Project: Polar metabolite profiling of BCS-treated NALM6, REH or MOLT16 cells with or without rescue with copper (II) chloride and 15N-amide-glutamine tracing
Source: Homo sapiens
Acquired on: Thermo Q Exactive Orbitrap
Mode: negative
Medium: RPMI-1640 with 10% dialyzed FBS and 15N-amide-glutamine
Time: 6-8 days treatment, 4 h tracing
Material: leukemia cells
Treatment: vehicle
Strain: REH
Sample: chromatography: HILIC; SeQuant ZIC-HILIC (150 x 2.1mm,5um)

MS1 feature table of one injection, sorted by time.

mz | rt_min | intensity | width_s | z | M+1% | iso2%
601.072 | 10.69 | 2.0e6 | 6 | - | - | -
381.049 | 10.69 | 1.7e6 | 3 | 1 | 12 | -
304.062 | 10.69 | 1.7e6 | 3 | 1 | 12 | -
393.050 | 10.69 | 1.6e6 | 3 | - | - | -
351.058 | 10.69 | 1.4e6 | 3 | - | - | -
338.074 | 10.69 | 1.3e6 | 3 | - | - | -
363.069 | 10.69 | 1.3e6 | 3 | - | - | -
364.992 | 10.69 | 1.2e6 | 3 | 1 | 23 | -
331.073 | 10.69 | 1.1e6 | 3 | - | - | -
294.084 | 10.69 | 1.0e6 | 27 | - | - | -
364.054 | 10.69 | 9.9e5 | 3 | - | - | -
602.989 | 10.69 | 8.9e5 | 3 | 1 | 24 | -
363.039 | 10.69 | 8.0e5 | 3 | - | - | -
323.063 | 10.69 | 7.7e5 | 16 | 1 | 10 | -
374.043 | 10.69 | 7.5e5 | 3 | - | - | -
362.085 | 10.69 | 7.4e5 | 3 | - | - | -
319.079 | 10.69 | 6.5e5 | 3 | 1 | 22 | -
586.994 | 10.69 | 5.7e5 | 3 | - | - | -
276.988 | 10.69 | 5.2e5 | 3 | - | - | -
408.060 | 10.69 | 5.1e5 | 4 | - | - | -
365.055 | 10.69 | 5.0e5 | 3 | - | - | -
291.084 | 10.69 | 4.9e5 | 3 | - | - | -
292.068 | 10.69 | 4.7e5 | 3 | - | - | -
461.026 | 10.69 | 4.6e5 | 4 | - | - | -
405.030 | 10.69 | 4.5e5 | 3 | - | - | -
380.053 | 10.69 | 4.3e5 | 3 | - | - | -
347.042 | 10.69 | 4.1e5 | 4 | - | - | -
392.053 | 10.69 | 4.1e5 | 3 | - | - | -
260.994 | 10.69 | 4.0e5 | 3 | - | - | -
443.015 | 10.69 | 3.6e5 | 4 | - | - | -
350.976 | 10.69 | 3.4e5 | 3 | - | - | -
337.090 | 10.69 | 3.4e5 | 3 | - | - | -
362.993 | 10.69 | 3.4e5 | 3 | - | - | -
424.056 | 10.69 | 3.2e5 | 3 | - | - | -
327.035 | 10.69 | 2.9e5 | 3 | - | - | -
506.060 | 10.69 | 2.9e5 | 3 | - | - | -
275.014 | 10.69 | 2.8e5 | 3 | - | - | -
582.080 | 10.69 | 2.8e5 | 5 | - | - | -
410.961 | 10.69 | 2.5e5 | 3 | - | - | -
349.042 | 10.69 | 2.4e5 | 3 | - | - | -
293.052 | 10.69 | 2.4e5 | 15 | - | - | -
362.043 | 10.69 | 2.3e5 | 4 | - | - | -
276.073 | 10.69 | 2.3e5 | 3 | - | - | -
275.042 | 10.69 | 2.1e5 | 3 | - | - | -
390.050 | 10.69 | 1.9e5 | 3 | - | - | -
397.043 | 10.69 | 1.9e5 | 4 | - | - | -
274.058 | 10.69 | 1.9e5 | 3 | - | - | -
584.095 | 10.69 | 1.7e5 | 6 | - | - | -
138.988 | 10.69 | 5.7e5 | 6 | - | - | -
155.002 | 10.69 | 4.0e5 | 13 | - | - | -
135.058 | 10.69 | 2.2e5 | 10 | - | - | -
166.056 | 10.69 | 1.8e5 | 35 | - | - | -
182.060 | 10.69 | 1.7e5 | 21 | - | - | -
174.042 | 10.69 | 1.6e5 | 13 | - | - | -
221.061 | 10.72 | 6.1e5 | 13 | - | - | -
407.084 | 10.72 | 1.6e5 | 21 | - | - | -
578.961 | 10.74 | 1.8e6 | 25 | 1 | 27 | 15
81.046 | 10.74 | 1.8e5 | 27 | - | - | -
99.009 | 10.77 | 1.7e6 | 15 | - | - | -
394.032 | 10.77 | 1.0e6 | 12 | - | - | -
71.014 | 10.77 | 5.7e5 | 22 | - | - | -
332.032 | 10.77 | 4.2e5 | 11 | - | - | -
379.966 | 10.77 | 3.6e5 | 26 | - | - | -
351.038 | 10.79 | 1.9e6 | 11 | 1 | 13 | -
376.022 | 10.79 | 9.2e5 | 13 | - | - | -
350.042 | 10.79 | 4.4e5 | 11 | - | - | -
247.027 | 10.79 | 1.8e5 | 9 | - | - | -
363.002 | 10.79 | 2.5e6 | 12 | 1 | 13 | 4
349.023 | 10.79 | 2.4e6 | 17 | 1 | 11 | 3
362.006 | 10.79 | 6.5e5 | 12 | - | - | -
348.027 | 10.79 | 6.3e5 | 16 | - | - | -
369.032 | 10.79 | 5.9e5 | 12 | 1 | 14 | -
407.009 | 10.79 | 2.7e5 | 13 | 1 | 13 | -
219.176 | 10.79 | 2.4e5 | 35 | - | - | -
350.074 | 10.79 | 2.3e5 | 16 | - | - | -
305.033 | 10.79 | 2.1e5 | 12 | - | - | -
266.982 | 10.79 | 2.0e5 | 4 | - | - | -
319.012 | 10.81 | 2.6e6 | 9 | 1 | 10 | -
333.028 | 10.81 | 1.4e6 | 12 | 1 | 13 | -
275.022 | 10.81 | 7.1e5 | 9 | 1 | 10 | -
318.016 | 10.81 | 5.7e5 | 9 | - | - | -
274.026 | 10.81 | 1.9e5 | 9 | - | - | -
317.033 | 10.82 | 4.1e5 | 12 | - | - | -
161.047 | 10.82 | 4.0e5 | 15 | - | - | -
335.976 | 10.82 | 3.3e5 | 22 | - | - | -
385.027 | 10.82 | 2.7e5 | 13 | - | - | -
387.043 | 10.82 | 2.5e5 | 13 | - | - | -
288.976 | 10.82 | 1.8e5 | 4 | - | - | -
345.058 | 10.84 | 6.5e5 | 12 | 1 | 15 | -
198.987 | 10.84 | 3.5e5 | 16 | - | - | -
243.063 | 10.84 | 3.1e5 | 12 | - | - | -
78.959 | 10.84 | 2.6e5 | 19 | - | - | -
206.032 | 10.84 | 2.1e5 | 27 | - | - | -
322.079 | 10.84 | 2.0e5 | 13 | - | - | -
203.002 | 10.84 | 1.7e5 | 12 | - | - | -
362.026 | 10.84 | 1.6e5 | 16 | - | - | -
273.074 | 10.86 | 6.7e5 | 13 | 1 | 12 | -
96.970 | 10.87 | 1.7e6 | 41 | - | - | -
192.053 | 10.87 | 9.4e5 | 12 | - | - | -
236.042 | 10.87 | 3.2e5 | 10 | - | - | -
116.037 | 10.87 | 2.3e5 | 86 | - | - | -
406.044 | 10.87 | 2.0e5 | 33 | - | - | -
213.053 | 10.87 | 1.7e5 | 9 | - | - | -
193.036 | 10.87 | 1.7e5 | 15 | - | - | -
356.063 | 10.89 | 2.0e5 | 9 | 1 | 12 | -
465.090 | 10.89 | 8.4e5 | 12 | 1 | 21 | 7
359.007 | 10.89 | 2.8e5 | 12 | - | - | -
307.031 | 10.89 | 2.2e5 | 12 | - | - | -
114.021 | 10.89 | 1.8e5 | 34 | - | - | -
365.037 | 10.91 | 1.6e6 | 13 | 1 | 17 | 8
381.032 | 10.91 | 1.9e5 | 16 | - | - | -
172.959 | 10.92 | 2.1e5 | 31 | - | - | -
257.982 | 10.94 | 2.3e6 | 3 | 1 | 14 | 19
361.023 | 10.94 | 1.4e6 | 3 | - | - | -
289.034 | 10.94 | 8.7e5 | 13 | 1 | 9 | -
426.058 | 10.94 | 6.5e5 | 3 | - | - | -
375.039 | 10.94 | 6.5e5 | 3 | - | - | -
392.038 | 10.94 | 4.3e5 | 3 | - | - | -
382.064 | 10.94 | 4.2e5 | 4 | - | - | -
393.049 | 10.94 | 3.9e5 | 3 | - | - | -
360.027 | 10.94 | 3.7e5 | 15 | - | - | -
338.074 | 10.94 | 3.0e5 | 13 | - | - | -
364.053 | 10.94 | 2.2e5 | 3 | - | - | -
362.085 | 10.94 | 2.1e5 | 3 | - | - | -
309.047 | 10.94 | 1.8e5 | 18 | - | - | -
170.995 | 10.94 | 9.3e5 | 15 | - | - | -
88.988 | 10.94 | 8.7e5 | 43 | - | - | -
124.000 | 10.94 | 7.3e5 | 35 | - | - | -
118.016 | 10.94 | 3.4e5 | 18 | - | - | -
321.028 | 10.94 | 1.7e5 | 22 | - | - | -
537.056 | 10.96 | 1.6e5 | 9 | - | - | -
392.017 | 10.97 | 1.8e6 | 7 | - | - | -
389.018 | 10.97 | 6.7e5 | 10 | 1 | 21 | -
135.023 | 10.97 | 4.8e5 | 16 | - | - | -
266.089 | 10.97 | 2.5e5 | 12 | - | - | -
109.042 | 10.97 | 2.4e5 | 521 | - | - | -
146.011 | 10.97 | 2.1e5 | 9 | - | - | -
452.051 | 10.99 | 1.7e5 | 9 | - | - | -
273.026 | 10.99 | 2.8e5 | 14 | - | - | -
388.022 | 10.99 | 2.0e5 | 10 | - | - | -
149.011 | 10.99 | 1.8e5 | 7 | - | - | -
237.026 | 11.01 | 2.4e5 | 11 | - | - | -
127.005 | 11.02 | 9.0e5 | 23 | - | - | -
217.036 | 11.02 | 2.9e5 | 40 | - | - | -
497.057 | 11.02 | 2.6e5 | 11 | - | - | -
440.999 | 11.02 | 1.9e5 | 18 | - | - | -
117.021 | 11.04 | 1.7e6 | 6 | - | - | -
164.058 | 11.04 | 1.1e6 | 16 | - | - | -
365.085 | 11.04 | 9.9e5 | 16 | 1 | 15 | -
72.993 | 11.04 | 8.4e5 | 7 | - | - | -
134.990 | 11.04 | 7.9e5 | 7 | - | - | -
311.063 | 11.04 | 1.9e5 | 19 | - | - | -
422.788 | 11.06 | 1.5e5 | 6 | - | - | -
135.026 | 11.07 | 2.3e6 | 10 | - | - | -
87.009 | 11.07 | 1.7e6 | 13 | - | - | -
100.041 | 11.07 | 6.5e5 | 74 | - | - | -
185.113 | 11.07 | 2.3e5 | 35 | - | - | -
582.077 | 11.07 | 2.0e5 | 12 | - | - | -
306.084 | 11.07 | 1.9e5 | 14 | - | - | -
83.025 | 11.07 | 1.6e5 | 12 | - | - | -
534.971 | 11.08 | 5.7e5 | 16 | 1 | 24 | -
574.091 | 11.08 | 1.9e5 | 19 | - | - | -
307.048 | 11.09 | 1.3e6 | 18 | 1 | 14 | -
392.904 | 11.09 | 1.1e6 | 13 | 1 | 17 | 14
438.983 | 11.09 | 7.8e5 | 12 | 1 | 14 | -
208.047 | 11.09 | 3.9e5 | 18 | - | - | -
332.063 | 11.09 | 3.6e5 | 26 | - | - | -
517.971 | 11.09 | 3.6e5 | 4 | 2 | 38 | -
744.085 | 11.09 | 3.5e5 | 15 | - | - | -
158.926 | 11.09 | 3.4e5 | 13 | - | - | -
105.759 | 11.09 | 3.2e5 | 23 | - | - | -
278.057 | 11.09 | 3.2e5 | 16 | - | - | -
306.052 | 11.09 | 3.0e5 | 16 | - | - | -
352.042 | 11.09 | 2.7e5 | 26 | - | - | -
143.109 | 11.09 | 2.7e5 | 516 | - | - | -
423.257 | 11.09 | 2.6e5 | 9 | - | - | -
437.007 | 11.09 | 1.9e5 | 21 | - | - | -
427.023 | 11.09 | 1.9e5 | 6 | - | - | -
115.078 | 11.09 | 1.6e5 | 24 | - | - | -
531.951 | 11.11 | 7.5e5 | 15 | 1 | 13 | -
565.049 | 11.11 | 2.3e6 | 13 | - | - | -
426.021 | 11.11 | 2.0e6 | 13 | 1 | 5 | 86
72.993 | 11.11 | 1.0e6 | 4 | - | - | -
282.519 | 11.11 | 7.5e5 | 13 | - | - | -
78.959 | 11.11 | 7.3e5 | 15 | - | - | -
265.471 | 11.11 | 6.3e5 | 13 | 2 | 33 | -
367.487 | 11.11 | 5.8e5 | 12 | 2 | 37 | -
438.023 | 11.11 | 4.3e5 | 37 | - | - | -
545.970 | 11.11 | 3.8e5 | 11 | 1 | 34 | -
228.985 | 11.11 | 3.5e5 | 4 | - | - | -
289.116 | 11.11 | 3.3e5 | 9 | - | - | -
260.861 | 11.11 | 2.6e5 | 12 | - | - | -
161.028 | 11.11 | 2.4e5 | 15 | - | - | -
518.970 | 11.11 | 1.6e5 | 14 | - | - | -
587.980 | 11.11 | 1.6e5 | 19 | - | - | -
602.988 | 11.13 | 8.2e5 | 3 | 1 | 26 | -
416.041 | 11.13 | 6.8e5 | 18 | - | - | -
427.055 | 11.13 | 6.7e5 | 3 | - | - | -
421.999 | 11.13 | 1.9e5 | 13 | - | - | -
735.981 | 11.14 | 2.5e6 | 15 | 1 | 33 | 88
